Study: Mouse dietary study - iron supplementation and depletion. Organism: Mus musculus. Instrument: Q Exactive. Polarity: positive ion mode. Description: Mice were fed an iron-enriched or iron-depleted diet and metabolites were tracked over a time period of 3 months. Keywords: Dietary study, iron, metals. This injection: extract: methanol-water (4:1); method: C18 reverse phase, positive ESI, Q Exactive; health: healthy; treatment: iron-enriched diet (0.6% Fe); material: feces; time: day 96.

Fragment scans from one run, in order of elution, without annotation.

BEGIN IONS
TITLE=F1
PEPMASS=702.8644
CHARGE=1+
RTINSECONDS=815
90.9773 386
158.9643 527
226.9518 999
294.9393 59
362.9268 184
430.9138 52
END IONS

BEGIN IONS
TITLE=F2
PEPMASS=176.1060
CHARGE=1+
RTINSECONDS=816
82.0533 62
93.0453 40
94.0532 138
95.0610 31
108.0687 42
134.0716 446
135.0793 999
153.0898 36
176.1059 405
END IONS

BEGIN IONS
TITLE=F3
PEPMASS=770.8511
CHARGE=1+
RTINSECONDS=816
90.9773 351
158.9643 494
226.9517 999
294.9391 50
362.9265 237
430.9136 103
END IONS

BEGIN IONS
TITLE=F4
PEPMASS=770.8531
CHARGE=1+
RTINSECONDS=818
90.9773 357
158.9643 478
226.9518 999
294.9385 51
362.9266 210
430.9140 102
END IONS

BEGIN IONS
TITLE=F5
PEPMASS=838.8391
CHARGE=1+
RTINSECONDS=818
90.9773 287
158.9644 426
226.9518 999
294.9392 52
362.9266 271
430.9142 194
END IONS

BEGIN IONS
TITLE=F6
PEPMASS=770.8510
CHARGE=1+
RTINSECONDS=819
90.9773 323
158.9644 490
226.9518 999
294.9391 63
362.9268 239
430.9146 105
END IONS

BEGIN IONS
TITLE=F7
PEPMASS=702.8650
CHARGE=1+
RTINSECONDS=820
90.9773 368
158.9644 514
226.9519 999
294.9394 62
362.9269 182
430.9145 50
END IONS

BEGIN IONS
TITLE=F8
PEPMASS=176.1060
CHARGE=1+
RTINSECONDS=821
82.0532 57
93.0453 37
94.0531 132
95.0609 31
108.0686 43
134.0715 423
135.0793 999
153.0897 35
176.1059 423
END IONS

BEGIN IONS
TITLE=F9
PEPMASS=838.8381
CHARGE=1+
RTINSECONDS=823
90.9773 318
158.9643 508
226.9517 999
294.9392 49
362.9266 274
430.9144 214
END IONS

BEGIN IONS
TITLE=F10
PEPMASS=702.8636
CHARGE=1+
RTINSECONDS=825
90.9773 370
158.9643 497
226.9518 999
294.9388 56
362.9266 213
430.9149 50
END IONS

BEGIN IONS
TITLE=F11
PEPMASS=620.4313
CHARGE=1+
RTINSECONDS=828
90.9773 19
141.0017 16
142.9390 29
158.9652 23
164.9207 109
193.8943 18
200.9530 26
257.8397 17
280.8960 124
421.0256 19
491.7440 19
620.4304 999
END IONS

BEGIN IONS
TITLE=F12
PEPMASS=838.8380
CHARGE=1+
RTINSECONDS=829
90.9773 239
158.9643 413
226.9518 999
294.9391 53
362.9265 292
430.9141 209
END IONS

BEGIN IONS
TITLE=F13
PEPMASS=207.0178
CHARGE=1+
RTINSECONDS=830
115.9645 999
116.9723 65
133.9749 247
156.9909 60
165.9912 79
184.0018 129
END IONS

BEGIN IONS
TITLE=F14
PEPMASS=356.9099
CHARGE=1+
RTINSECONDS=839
90.9773 999
220.9348 799
287.8855 44
288.9222 349
END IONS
